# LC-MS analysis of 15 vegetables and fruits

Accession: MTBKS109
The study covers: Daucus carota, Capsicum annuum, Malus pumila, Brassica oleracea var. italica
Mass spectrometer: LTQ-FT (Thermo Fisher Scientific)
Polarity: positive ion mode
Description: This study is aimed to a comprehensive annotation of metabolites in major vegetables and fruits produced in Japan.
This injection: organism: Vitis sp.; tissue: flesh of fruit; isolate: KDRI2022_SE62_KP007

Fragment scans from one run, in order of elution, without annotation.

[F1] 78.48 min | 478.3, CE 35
337.3 (100) 460.4 (5)

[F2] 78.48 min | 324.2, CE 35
212.1 (4) 268.1 (100)

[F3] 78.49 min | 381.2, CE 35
321.1 (3) 323.2 (5) 363.2 (100) 364.1 (5)

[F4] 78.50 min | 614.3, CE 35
252.2 (22) 265.9 (40) 269.2 (23) 286.2 (19) 296.6 (18) 305.3 (15)
316.3 (22) 321.5 (29) 323.0 (23) 325.3 (43) 357.1 (17) 375.9 (27)
381.1 (20) 391.6 (17) 415.3 (25) 416.4 (15) 424.9 (15) 441.2 (22)
478.4 (22) 511.2 (15) 525.5 (39) 540.3 (17) 555.4 (71) 556.4 (26)
565.6 (24) 568.1 (15) 570.9 (18) 572.6 (23) 575.9 (22) 578.8 (27)
584.9 (40) 587.4 (21) 595.7 (100) 596.5 (33) 597.4 (75) 598.9 (20)

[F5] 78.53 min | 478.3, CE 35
337.3 (100) 460.2 (6)

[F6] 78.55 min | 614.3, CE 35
196.8 (8) 202.8 (11) 270.0 (14) 287.1 (10) 298.3 (10) 327.2 (8)
350.2 (14) 352.4 (10) 353.4 (13) 381.0 (15) 385.2 (13) 396.6 (19)
426.8 (14) 448.4 (18) 451.2 (14) 470.2 (15) 478.3 (9) 481.4 (15)
482.4 (29) 487.5 (9) 489.7 (12) 494.8 (24) 514.3 (23) 526.8 (24)
537.4 (29) 540.2 (11) 555.1 (66) 569.4 (14) 572.2 (17) 578.3 (28)
579.3 (19) 582.2 (22) 595.2 (30) 596.2 (100) 597.2 (20) 605.7 (12)

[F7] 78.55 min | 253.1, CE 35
95.1 (5) 103.9 (6) 109.7 (6) 119.0 (4) 124.1 (5) 129.2 (11)
130.0 (9) 133.2 (4) 150.9 (96) 152.0 (100) 156.0 (3) 160.1 (4)
161.8 (8) 168.1 (10) 169.0 (9) 172.0 (6) 175.9 (21) 177.2 (7)
181.8 (4) 183.1 (8) 185.4 (5) 189.2 (5) 194.1 (14) 198.1 (24)
206.1 (12) 208.1 (6) 210.1 (6) 213.2 (7) 218.2 (8) 219.0 (5)
226.0 (30) 227.2 (4) 235.9 (79) 239.0 (38) 244.8 (4) 253.2 (8)

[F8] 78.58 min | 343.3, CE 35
307.1 (4) 325.2 (100)

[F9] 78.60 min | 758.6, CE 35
298.2 (6) 299.3 (8) 322.5 (14) 353.2 (16) 365.3 (8) 369.3 (18)
370.2 (8) 400.3 (12) 407.3 (13) 415.2 (20) 428.4 (10) 437.6 (5)
447.1 (18) 464.6 (16) 466.4 (16) 488.4 (11) 496.6 (19) 501.6 (15)
512.1 (6) 523.4 (19) 567.6 (13) 584.0 (21) 587.4 (6) 595.4 (14)
599.2 (13) 619.5 (19) 620.5 (7) 628.6 (16) 630.5 (15) 712.4 (18)
722.4 (7) 723.2 (10) 730.7 (4) 731.6 (22) 740.3 (100) 741.0 (60)

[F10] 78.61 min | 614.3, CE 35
329.3 (13) 354.2 (11) 356.6 (14) 381.4 (14) 383.2 (7) 397.3 (13)
412.2 (10) 417.1 (15) 423.3 (13) 433.3 (9) 451.2 (10) 454.4 (13)
455.7 (9) 456.4 (7) 483.5 (7) 485.7 (17) 496.6 (8) 498.5 (8)
505.3 (10) 511.7 (13) 524.1 (28) 526.9 (10) 533.1 (25) 553.9 (41)
555.0 (26) 556.5 (13) 573.7 (9) 577.9 (17) 584.0 (9) 586.8 (8)
589.8 (12) 593.2 (28) 595.7 (24) 596.5 (100) 597.2 (14) 600.3 (10)

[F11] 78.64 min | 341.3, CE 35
307.4 (5) 325.2 (100)

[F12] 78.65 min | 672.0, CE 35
223.1 (7) 235.1 (7) 272.8 (7) 277.4 (17) 280.1 (9) 296.0 (10)
323.6 (15) 325.4 (27) 327.3 (18) 353.1 (9) 375.2 (8) 379.2 (12)
381.5 (32) 385.4 (9) 397.3 (7) 409.4 (14) 425.5 (21) 428.3 (9)
463.9 (7) 511.0 (7) 528.1 (28) 531.7 (14) 541.4 (8) 554.7 (12)
556.6 (9) 561.5 (15) 566.3 (21) 567.5 (16) 582.6 (61) 611.2 (12)
616.2 (8) 628.5 (11) 634.2 (12) 635.5 (62) 653.2 (100) 654.4 (30)

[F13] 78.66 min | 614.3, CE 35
207.1 (22) 224.5 (23) 271.0 (11) 295.1 (12) 309.3 (13) 310.1 (19)
323.1 (14) 350.9 (13) 352.3 (18) 353.6 (13) 357.4 (20) 363.2 (20)
368.7 (43) 394.2 (10) 398.9 (19) 415.2 (16) 422.1 (11) 424.5 (17)
441.3 (25) 500.5 (35) 520.7 (21) 527.0 (17) 539.3 (35) 542.1 (20)
549.6 (24) 555.4 (40) 556.3 (36) 575.4 (17) 577.9 (51) 581.8 (14)
586.3 (23) 591.9 (22) 592.8 (21) 596.2 (100) 597.8 (37) 614.2 (28)

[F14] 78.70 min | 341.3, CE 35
307.3 (3) 325.2 (100)

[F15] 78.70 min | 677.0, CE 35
205.0 (29) 209.0 (60) 237.3 (58) 239.3 (41) 251.2 (83) 322.0 (34)
352.8 (29) 361.3 (39) 385.3 (43) 397.1 (39) 399.2 (58) 407.9 (33)
411.0 (29) 448.7 (31) 496.3 (29) 518.9 (26) 536.8 (42) 555.8 (43)
587.4 (42) 589.3 (48) 598.5 (33) 603.3 (33) 607.1 (27) 615.5 (32)
618.7 (59) 619.6 (48) 623.3 (52) 627.5 (30) 631.5 (31) 633.3 (51)
641.0 (50) 647.5 (33) 658.8 (94) 659.5 (100) 667.2 (52) 676.7 (29)

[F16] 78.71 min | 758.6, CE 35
271.1 (22) 292.0 (10) 293.2 (23) 334.5 (31) 335.2 (36) 377.0 (100)
394.1 (11) 397.4 (11) 434.2 (28) 453.2 (50) 474.1 (9) 478.6 (29)
491.4 (30) 492.4 (51) 496.6 (61) 502.8 (29) 509.5 (60) 512.6 (30)
533.6 (25) 541.8 (37) 552.3 (21) 587.0 (12) 610.5 (18) 616.9 (21)
642.5 (24) 667.8 (45) 673.0 (24) 677.9 (15) 694.4 (42) 698.3 (84)
704.5 (20) 711.7 (14) 714.7 (16) 716.7 (46) 740.6 (57) 741.5 (44)

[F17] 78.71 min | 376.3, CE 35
120.8 (22) 122.8 (42) 125.2 (15) 137.0 (11) 147.2 (15) 163.0 (12)
177.2 (20) 195.2 (14) 197.9 (17) 208.9 (12) 221.2 (24) 226.9 (11)
235.2 (17) 252.7 (15) 284.9 (54) 294.3 (36) 298.7 (13) 307.2 (15)
308.6 (11) 312.8 (41) 319.4 (23) 328.3 (15) 330.2 (54) 331.3 (26)
335.1 (19) 340.5 (55) 341.3 (85) 345.3 (13) 355.6 (43) 357.0 (16)
358.0 (36) 358.8 (100) 359.4 (27) 362.0 (12) 367.9 (28) 376.3 (28)

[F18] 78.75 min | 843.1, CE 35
245.1 (51) 367.2 (77) 435.5 (36) 443.5 (55) 482.5 (17) 534.4 (61)
559.4 (41) 562.3 (27) 566.2 (13) 624.9 (75) 648.5 (42) 656.4 (24)
669.6 (38) 670.6 (51) 683.4 (24) 724.6 (11) 746.9 (18) 755.5 (9)
782.9 (24) 783.6 (45) 792.1 (86) 796.7 (36) 825.7 (44) 828.8 (23)
842.8 (100)

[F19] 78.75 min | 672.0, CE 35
228.3 (15) 249.1 (11) 295.1 (15) 297.4 (14) 327.0 (33) 343.1 (17)
347.2 (10) 351.1 (11) 365.4 (20) 367.5 (20) 385.5 (15) 393.3 (12)
422.5 (15) 437.9 (13) 439.4 (20) 455.6 (16) 459.1 (13) 483.4 (20)
489.0 (10) 500.6 (13) 525.3 (16) 553.7 (24) 567.3 (12) 571.5 (14)
581.5 (12) 583.3 (33) 591.5 (12) 613.4 (13) 634.2 (46) 635.2 (30)
636.2 (18) 637.3 (24) 641.8 (21) 643.1 (41) 653.3 (100) 654.6 (24)

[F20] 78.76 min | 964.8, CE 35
325.1 (11) 358.1 (12) 634.4 (18) 665.7 (10) 712.6 (100) 787.7 (54)
820.7 (10) 890.6 (23) 918.0 (25) 919.6 (65) 929.5 (22) 946.7 (63)

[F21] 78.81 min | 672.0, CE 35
265.2 (35) 283.0 (17) 294.4 (21) 350.3 (18) 365.2 (37) 393.5 (18)
397.4 (50) 407.4 (33) 420.5 (25) 428.7 (29) 439.2 (16) 441.1 (21)
451.2 (25) 461.2 (41) 463.3 (23) 464.5 (28) 470.5 (17) 472.8 (17)
493.2 (38) 525.4 (20) 527.6 (51) 537.3 (19) 541.4 (33) 568.6 (28)
569.5 (44) 573.5 (20) 608.8 (24) 611.3 (46) 612.4 (22) 625.2 (28)
631.3 (62) 635.6 (58) 649.1 (27) 653.5 (100) 654.4 (52) 655.6 (26)

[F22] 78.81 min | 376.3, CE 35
111.0 (12) 113.0 (14) 122.9 (21) 155.1 (8) 156.8 (7) 180.8 (9)
200.8 (12) 213.1 (8) 218.1 (7) 227.0 (8) 238.1 (8) 241.0 (11)
272.1 (13) 273.9 (9) 276.3 (7) 276.9 (8) 281.1 (9) 283.1 (11)
314.6 (10) 317.0 (9) 318.1 (14) 322.8 (19) 325.2 (8) 327.4 (32)
328.9 (14) 330.2 (10) 331.3 (31) 332.4 (15) 334.9 (20) 340.2 (27)
341.3 (100) 358.3 (94) 359.2 (96) 360.9 (6) 368.0 (17) 376.4 (31)

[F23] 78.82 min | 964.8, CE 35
404.2 (28) 417.6 (33) 488.2 (39) 606.4 (17) 611.2 (58) 688.0 (16)
704.9 (27) 784.3 (14) 802.5 (100) 850.7 (27) 862.9 (11) 866.6 (6)
895.0 (33) 901.1 (99) 948.1 (9)

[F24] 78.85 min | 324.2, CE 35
212.1 (4) 268.1 (100)

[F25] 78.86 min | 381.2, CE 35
321.1 (4) 323.2 (5) 363.3 (100) 364.3 (3)

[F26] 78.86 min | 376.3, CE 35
112.9 (7) 123.0 (6) 129.1 (5) 130.1 (9) 153.1 (4) 163.8 (5)
169.0 (11) 196.1 (11) 213.0 (6) 225.1 (3) 250.9 (6) 254.9 (5)
256.2 (6) 257.0 (4) 270.2 (3) 298.0 (13) 299.4 (11) 313.0 (6)
318.1 (4) 320.2 (5) 322.8 (7) 324.6 (5) 327.1 (19) 328.1 (3)
330.9 (24) 332.4 (7) 333.4 (7) 339.3 (7) 340.4 (21) 341.3 (48)
344.5 (9) 353.6 (9) 358.2 (57) 359.1 (100) 361.2 (5) 372.5 (8)

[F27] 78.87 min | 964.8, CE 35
397.5 (26) 422.2 (66) 556.4 (34) 577.1 (10) 634.2 (100) 642.4 (37)
784.8 (42) 875.8 (15) 876.6 (16) 918.7 (91) 938.4 (24)

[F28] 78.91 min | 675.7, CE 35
244.9 (25) 254.8 (13) 265.1 (41) 269.4 (19) 271.0 (24) 289.0 (21)
321.6 (22) 333.5 (36) 341.3 (29) 342.3 (17) 356.4 (22) 357.6 (23)
375.1 (39) 381.2 (27) 389.3 (26) 397.5 (15) 411.3 (17) 421.3 (14)
422.4 (14) 439.4 (36) 467.5 (20) 529.7 (13) 567.9 (36) 577.4 (33)
585.5 (32) 602.4 (14) 603.1 (35) 615.2 (17) 617.7 (17) 626.7 (18)
640.5 (45) 641.5 (35) 643.8 (64) 647.5 (14) 657.3 (100) 676.1 (25)

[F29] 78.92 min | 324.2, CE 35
212.1 (4) 268.2 (100)

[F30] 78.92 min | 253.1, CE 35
100.0 (5) 114.1 (4) 122.2 (4) 129.0 (7) 130.0 (13) 141.9 (5)
147.8 (7) 151.0 (100) 151.9 (76) 153.0 (4) 162.1 (8) 164.1 (4)
165.9 (6) 172.0 (7) 175.9 (16) 186.2 (4) 187.9 (4) 189.2 (4)
194.2 (10) 195.2 (11) 196.1 (9) 198.1 (9) 206.1 (10) 208.1 (14)
211.1 (5) 211.9 (4) 212.9 (11) 218.2 (17) 225.0 (5) 226.1 (15)
236.0 (52) 237.1 (5) 238.3 (7) 239.0 (17) 240.2 (6) 253.2 (10)
